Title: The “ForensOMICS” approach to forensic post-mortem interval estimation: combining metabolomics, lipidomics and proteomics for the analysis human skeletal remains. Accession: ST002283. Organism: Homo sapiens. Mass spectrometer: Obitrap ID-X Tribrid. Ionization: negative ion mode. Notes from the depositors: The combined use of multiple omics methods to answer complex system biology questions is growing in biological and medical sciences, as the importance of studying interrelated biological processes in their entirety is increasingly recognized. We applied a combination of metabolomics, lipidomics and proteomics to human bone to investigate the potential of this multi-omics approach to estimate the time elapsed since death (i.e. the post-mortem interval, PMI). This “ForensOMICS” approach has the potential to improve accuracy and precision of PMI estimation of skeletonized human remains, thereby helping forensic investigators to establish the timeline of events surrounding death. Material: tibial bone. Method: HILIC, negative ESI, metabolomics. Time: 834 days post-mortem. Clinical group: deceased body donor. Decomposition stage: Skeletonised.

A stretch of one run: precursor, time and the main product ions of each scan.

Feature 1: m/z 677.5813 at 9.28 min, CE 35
# mz, rel_int
84.0088, 100.00
515.9951, 60.79
106.9780, 56.79
241.9924, 56.15
518.7251, 53.17
292.0186, 52.25
466.9177, 46.39
116.1295, 42.46

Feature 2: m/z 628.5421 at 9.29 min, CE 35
# mz, rel_int
173.4038, 100.00
628.5422, 51.51
173.4131, 17.96
107.6321, 12.10
308.9255, 11.43
250.5590, 11.36
111.3674, 11.34
150.6875, 10.11
162.7625, 9.48
81.5854, 9.38
329.0344, 9.32
81.8576, 9.07

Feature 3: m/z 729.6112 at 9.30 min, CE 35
# mz, rel_int
84.0090, 100.00
418.4776, 88.57
233.1806, 84.33
277.7041, 84.18
322.9186, 78.42
83.9785, 72.75
276.7263, 67.77

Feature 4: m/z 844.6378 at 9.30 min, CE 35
# mz, rel_int
785.6511, 100.00
168.0421, 17.88
607.6069, 3.05
435.2741, 2.75
243.1133, 2.46
134.0781, 1.87
108.8849, 1.67
99.8938, 1.41
89.0707, 1.28

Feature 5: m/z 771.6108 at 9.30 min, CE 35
# mz, rel_int
725.6066, 100.00
715.0363, 31.13
771.6113, 29.64
690.3834, 24.23
463.2677, 23.32
307.3111, 22.16
270.9420, 21.04
282.6934, 18.43
105.9487, 16.94
132.9403, 15.11
115.1471, 14.29
103.9004, 14.25
94.1102, 11.17

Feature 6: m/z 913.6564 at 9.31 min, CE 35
# mz, rel_int
867.5996, 100.00
777.5431, 33.28
112.9849, 14.09
621.1330, 8.72
734.8962, 8.00
309.0685, 7.08
270.7331, 6.92
502.3509, 6.75
275.8514, 6.27
119.8955, 5.02
142.9511, 4.59
97.9681, 3.81

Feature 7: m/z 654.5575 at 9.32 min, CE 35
# mz, rel_int
309.3155, 100.00
398.3638, 52.51
501.6961, 49.79
315.1490, 48.00
511.3119, 47.87
582.0248, 46.46
384.9523, 46.08
146.0226, 42.22
107.0523, 41.28
110.0926, 40.30
80.9553, 37.28

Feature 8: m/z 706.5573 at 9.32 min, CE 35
# mz, rel_int
112.9857, 100.00
668.6226, 87.11
400.3443, 57.03
670.6312, 36.25
401.3463, 10.93
271.1057, 10.16
304.9152, 10.02
303.2309, 8.26
446.3658, 7.78

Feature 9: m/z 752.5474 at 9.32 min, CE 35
# mz, rel_int
100.9329, 100.00
158.9745, 99.17
706.4996, 80.76
115.9199, 40.38
307.1544, 25.76
706.6361, 23.54
690.2543, 21.96
726.5976, 20.89
112.9852, 20.76
494.3257, 20.29
269.8837, 18.15
212.0151, 16.44
117.9350, 12.68
117.0580, 12.50
99.8791, 11.40

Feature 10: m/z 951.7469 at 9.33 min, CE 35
# mz, rel_int
834.5966, 100.00
504.9316, 85.94
250.7415, 79.30
118.8554, 49.66

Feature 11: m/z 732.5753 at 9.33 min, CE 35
# mz, rel_int
627.5182, 100.00
687.5751, 72.71
112.9849, 40.28
687.4299, 37.79
463.2857, 17.54
375.3401, 17.43
404.9994, 15.71
501.1212, 15.70
640.4919, 14.14
250.8230, 14.12
355.8065, 13.76
359.8333, 13.59
359.8055, 13.44
401.2371, 13.32
571.8320, 13.04
125.9914, 12.79
133.1407, 11.10
138.8794, 9.86
122.0713, 8.43

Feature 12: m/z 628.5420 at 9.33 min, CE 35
# mz, rel_int
628.5440, 100.00
435.7324, 53.17
422.3223, 50.34
349.0286, 48.88
200.9817, 48.44
156.0436, 47.44
236.1539, 47.29
449.4511, 47.19
219.1629, 40.92
224.0980, 40.82
465.1627, 40.36
76.0498, 40.09

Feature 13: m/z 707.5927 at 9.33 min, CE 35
# mz, rel_int
112.9858, 100.00
669.6270, 99.80
103.9471, 32.64
539.9716, 32.59
91.0057, 32.08
274.8694, 29.79
221.7666, 27.95
212.1957, 27.64
202.9103, 26.59
196.9309, 25.76

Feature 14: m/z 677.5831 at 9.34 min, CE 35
# mz, rel_int
525.2937, 100.00
597.3623, 96.34
234.1468, 95.80
99.1277, 93.07
281.2661, 91.31
554.8081, 90.43
229.8364, 88.53
647.1513, 86.28
97.0076, 85.84
238.2135, 82.47
174.1973, 82.28
465.0925, 77.25
229.0301, 75.68
555.0813, 75.20

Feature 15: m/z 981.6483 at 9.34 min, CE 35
# mz, rel_int
112.9850, 100.00
935.6656, 65.92
568.2994, 47.39
303.7638, 45.75
408.3430, 42.21
140.1259, 31.54
99.0846, 23.38

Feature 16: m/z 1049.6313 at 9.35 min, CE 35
# mz, rel_int
112.9852, 100.00
575.8638, 97.17
231.1357, 83.30
901.2140, 80.08
234.8928, 79.39
197.2442, 64.65
171.8544, 63.48
114.9140, 48.85
128.8772, 48.49
116.0904, 47.90
110.0508, 47.05
109.1068, 46.19

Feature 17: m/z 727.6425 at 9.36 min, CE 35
# mz, rel_int
681.6249, 100.00
112.9857, 36.84
531.9913, 21.34
554.9510, 19.43
396.9064, 18.69
315.3239, 17.71
265.0647, 17.43
409.8029, 16.58
380.3543, 16.43
105.9585, 16.09

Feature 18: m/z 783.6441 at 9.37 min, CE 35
# mz, rel_int
698.6279, 100.00
374.2894, 30.13
712.2389, 10.53
267.2302, 9.83
350.6810, 9.69
323.9096, 9.31
245.2137, 9.30
127.9268, 7.27
112.9847, 6.93
120.8667, 6.37
131.1005, 6.35

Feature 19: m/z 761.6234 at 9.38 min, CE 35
# mz, rel_int
698.6298, 100.00
625.5002, 58.25
629.4726, 39.62
148.0139, 36.65
149.9291, 35.99
105.9691, 21.50
115.0492, 21.20
85.9844, 16.50

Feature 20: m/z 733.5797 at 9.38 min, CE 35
# mz, rel_int
627.5182, 100.00
687.5757, 86.43
112.9850, 26.54
363.9771, 22.74
687.4338, 18.13
627.1564, 16.26
174.0613, 14.05
137.0974, 10.17

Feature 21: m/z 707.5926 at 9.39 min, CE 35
# mz, rel_int
445.9478, 100.00
423.9651, 98.54
209.9347, 95.61
379.7582, 89.11
144.0253, 86.67
136.1165, 86.38

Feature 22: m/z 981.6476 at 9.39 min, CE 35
# mz, rel_int
935.6710, 100.00
112.9847, 78.91
879.7999, 77.10
544.2609, 57.52
251.2225, 54.69
135.8351, 51.66
113.0189, 45.17

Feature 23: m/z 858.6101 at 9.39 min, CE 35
# mz, rel_int
158.9745, 100.00
100.9330, 90.19
115.9200, 46.95
794.5570, 44.56
776.5459, 20.50
812.6605, 17.13
766.6009, 14.61
798.6586, 11.40
468.5512, 7.82
394.0519, 7.78
715.3120, 7.70
661.7665, 7.62
557.6193, 7.33
495.3684, 7.31
396.6843, 6.53
134.9130, 4.80
109.1283, 4.45
111.9723, 4.30
107.0991, 3.71
95.9831, 3.69

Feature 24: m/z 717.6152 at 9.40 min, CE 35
# mz, rel_int
627.5212, 100.00
209.1152, 71.83
534.3896, 71.58
107.1135, 69.34
627.7703, 66.70

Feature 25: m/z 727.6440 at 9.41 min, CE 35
# mz, rel_int
173.4023, 100.00
173.4117, 51.03
681.6238, 13.87
108.6045, 10.39
248.4370, 10.27
116.6111, 9.99
591.5444, 9.98
217.6995, 8.95
109.3622, 8.68

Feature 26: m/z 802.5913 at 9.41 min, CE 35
# mz, rel_int
102.9562, 100.00
247.9773, 18.55
777.5519, 17.63
459.5031, 16.74
130.0001, 15.14
221.0156, 14.15
126.8817, 11.08
141.0732, 10.41

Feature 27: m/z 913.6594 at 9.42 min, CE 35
# mz, rel_int
867.5994, 100.00
777.5433, 29.08
112.9850, 11.13
785.6497, 9.74
657.2098, 8.41
324.7939, 7.59
828.6989, 7.20
191.1121, 6.03
205.1613, 5.80

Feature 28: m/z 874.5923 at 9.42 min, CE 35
# mz, rel_int
174.9550, 100.00
146.9603, 46.53
782.5792, 29.69
112.9849, 25.37
828.6909, 13.38
464.7597, 10.58
367.6604, 9.87
466.8971, 9.45
183.1603, 9.31
479.9299, 8.97
414.3999, 8.72
233.1563, 8.36
217.9083, 8.05
107.9080, 6.51
96.0632, 5.95
115.1558, 5.33
95.0368, 5.15

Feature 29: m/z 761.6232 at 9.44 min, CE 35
# mz, rel_int
698.6288, 100.00
625.5018, 98.39
652.5474, 96.58
686.9573, 92.82
557.1008, 91.21
277.9461, 83.98
465.3888, 78.32
372.7085, 77.93
135.1175, 63.28
112.9849, 60.40

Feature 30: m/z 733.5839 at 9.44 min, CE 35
# mz, rel_int
627.5184, 100.00
687.5767, 69.63
687.4335, 34.16
668.7965, 20.46
380.1792, 20.30
641.1491, 19.75
670.0783, 17.24
164.2156, 16.96
495.3337, 16.55
166.1570, 13.77
155.9364, 13.55
117.1342, 12.12
89.0661, 9.06
90.0738, 7.01

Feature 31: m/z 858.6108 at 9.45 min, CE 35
# mz, rel_int
794.5569, 100.00
158.9746, 98.73
100.9329, 64.65
115.9201, 53.08
776.5470, 26.73
389.6910, 20.00
537.8022, 18.82
387.7332, 18.49
699.0546, 18.29
278.8301, 18.21
797.7407, 17.87
775.4747, 17.72
302.2403, 17.10
307.1715, 16.74
626.6240, 16.71
275.1021, 16.32
258.7411, 15.75
191.9244, 14.00
174.9551, 13.60
113.0106, 13.56
111.1216, 12.61

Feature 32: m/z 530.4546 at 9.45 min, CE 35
# mz, rel_int
530.4545, 100.00
84.0084, 2.36
131.0704, 1.45
273.3167, 1.33
174.9552, 1.31
258.1571, 1.30
433.5030, 1.24
492.3672, 1.23
335.7191, 1.19
242.9431, 1.10
190.0231, 1.08

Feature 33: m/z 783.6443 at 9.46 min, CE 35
# mz, rel_int
698.6269, 100.00
355.1516, 30.40
374.2879, 24.61
737.5967, 23.69
736.5359, 22.95
231.0284, 20.01
174.9999, 17.83
129.9227, 15.33
166.9232, 15.09
148.9361, 14.78
135.0436, 12.23
90.0010, 10.60

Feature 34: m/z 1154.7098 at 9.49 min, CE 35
# mz, rel_int
972.7283, 100.00
540.6133, 70.21
596.0507, 69.87
967.9344, 66.31
623.9111, 64.75
703.2319, 61.82
409.8887, 57.37
188.0527, 55.81
303.7331, 55.76
161.0522, 48.75
116.0491, 40.99
127.0294, 37.23
116.1441, 35.91

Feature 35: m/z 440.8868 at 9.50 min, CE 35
# mz, rel_int
304.9127, 100.00
174.9552, 89.50
146.9605, 29.25
312.3719, 4.72
103.9912, 4.57
275.7138, 4.55
194.1144, 4.51
128.1701, 4.32
87.8739, 4.24

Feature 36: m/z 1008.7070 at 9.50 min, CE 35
# mz, rel_int
1008.7097, 100.00
972.7313, 65.43
290.1295, 28.86
411.7849, 26.39
271.0422, 25.51
455.8200, 24.72
186.0659, 22.35
212.1741, 22.05
131.1680, 18.04
111.0291, 16.08

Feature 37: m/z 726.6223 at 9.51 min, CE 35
# mz, rel_int
112.9858, 100.00
680.6214, 94.19
108.9395, 39.04
308.0565, 37.13
272.8164, 36.06
303.2110, 35.67
223.2714, 34.35
444.7795, 34.03
235.9566, 33.40
502.4008, 32.52
224.2449, 32.20
88.9868, 31.96
538.0233, 31.81
351.0365, 30.32

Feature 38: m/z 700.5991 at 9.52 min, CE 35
# mz, rel_int
700.6034, 100.00
654.4413, 32.03
522.3468, 30.83
196.0965, 14.55
113.8481, 13.24
346.1343, 12.67
160.0738, 12.23
120.0907, 12.21

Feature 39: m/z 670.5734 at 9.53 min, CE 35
# mz, rel_int
624.5916, 100.00
198.1544, 35.74
244.9786, 35.16
279.0667, 31.96
652.9506, 31.10
108.0867, 30.18
644.1835, 30.10
129.9444, 26.32

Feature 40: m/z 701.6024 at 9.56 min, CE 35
# mz, rel_int
668.6226, 100.00
658.6128, 19.58
323.3305, 10.83
369.3381, 9.78
549.0195, 8.61
424.3826, 8.26
167.0528, 7.37
650.9968, 7.26
615.1763, 6.77
104.0989, 6.73
205.9621, 6.15
160.0365, 5.92
177.1127, 5.87

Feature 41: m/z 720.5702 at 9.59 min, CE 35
# mz, rel_int
674.5597, 100.00
112.9857, 55.03
628.5259, 31.35
306.2084, 26.03
288.1967, 20.48
684.4367, 15.42
431.4658, 14.20
173.0302, 13.00
408.1402, 12.27
567.1856, 11.91
242.1781, 11.79
399.9044, 11.68
545.8467, 11.37
378.7191, 11.16
136.8418, 10.60
132.8439, 10.56

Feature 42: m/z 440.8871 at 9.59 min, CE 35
# mz, rel_int
174.9552, 100.00
304.9127, 76.90
146.9605, 24.95
223.1735, 4.97
342.9239, 4.62
240.0856, 4.14
84.0627, 3.97

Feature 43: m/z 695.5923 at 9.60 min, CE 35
# mz, rel_int
649.5347, 100.00
193.0049, 63.43
350.8950, 59.62
504.3396, 58.45
534.4561, 58.20
390.2487, 57.91
164.0789, 57.81
648.2303, 56.59
122.9201, 54.83

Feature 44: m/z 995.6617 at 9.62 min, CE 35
# mz, rel_int
112.9849, 100.00
799.6664, 73.93
436.1596, 26.07
180.9718, 23.97
485.2939, 21.41
420.2267, 20.32
673.0676, 20.02
166.1563, 19.75
278.2486, 19.68
549.9998, 19.57
521.7075, 18.73
126.1460, 14.15
108.9412, 13.16

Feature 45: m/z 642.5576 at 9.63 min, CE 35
# mz, rel_int
596.3711, 100.00
506.3214, 69.43
464.2741, 66.31
642.5563, 35.89
463.2718, 35.18
279.9574, 22.22
421.9742, 21.44
505.3178, 18.70
396.9578, 18.47
498.1420, 16.27
78.9815, 15.47
476.1705, 15.44

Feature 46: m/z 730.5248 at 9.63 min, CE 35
# mz, rel_int
558.4133, 100.00
684.4363, 62.21
462.2885, 58.40
730.5309, 51.22
552.3389, 41.94
594.3859, 35.35
261.1326, 14.84
480.2975, 5.62
257.1541, 5.05
261.1181, 4.97
481.4448, 4.57
375.2397, 4.19
684.6266, 4.11
608.6808, 3.31
447.2773, 3.09
723.9051, 3.08
231.0442, 2.95
357.9129, 2.82
228.1373, 2.77
117.0180, 2.65

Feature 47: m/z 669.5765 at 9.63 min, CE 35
# mz, rel_int
252.8911, 100.00
545.5657, 95.21
434.1226, 92.68
559.1436, 90.72
233.2365, 89.99
174.9330, 85.06
103.1437, 82.47
584.9243, 81.93
111.8759, 81.20
98.9616, 72.22

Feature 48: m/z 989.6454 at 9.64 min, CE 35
# mz, rel_int
174.9550, 100.00
146.9604, 64.40
943.7830, 39.21
849.5223, 16.52
256.3094, 14.89
896.0672, 14.81
118.9657, 14.66
506.5091, 14.01
415.0654, 13.31
394.3115, 12.76
249.2429, 12.29
145.0331, 11.87
141.8293, 10.99
132.1047, 9.83
98.8949, 7.89
107.0908, 7.30

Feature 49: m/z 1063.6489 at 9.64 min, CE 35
# mz, rel_int
112.9850, 100.00
248.9587, 47.97
961.0012, 37.92
363.9981, 33.01
534.2640, 31.23
554.7518, 29.39
161.1931, 28.54
127.1616, 27.25
113.9100, 22.38
119.1096, 21.55
113.9427, 20.34

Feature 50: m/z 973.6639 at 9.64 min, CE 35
# mz, rel_int
795.5608, 100.00
777.5514, 44.58
794.5613, 28.71
158.9776, 15.06
793.1495, 14.59
405.4381, 13.23
356.8212, 13.16
842.6685, 12.96
406.3781, 12.81
296.2014, 12.79
515.4122, 12.44
642.2455, 11.87
133.1584, 10.95
144.9891, 10.86
278.8518, 10.00
220.9643, 9.96
196.0244, 9.53
141.9225, 8.71
120.1438, 8.46
108.8550, 7.60

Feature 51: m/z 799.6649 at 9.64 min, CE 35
# mz, rel_int
621.4036, 100.00
366.3491, 88.82
799.6720, 82.23
400.1017, 66.65
553.5614, 64.60
330.3905, 62.74
151.9043, 55.57
93.9447, 32.64
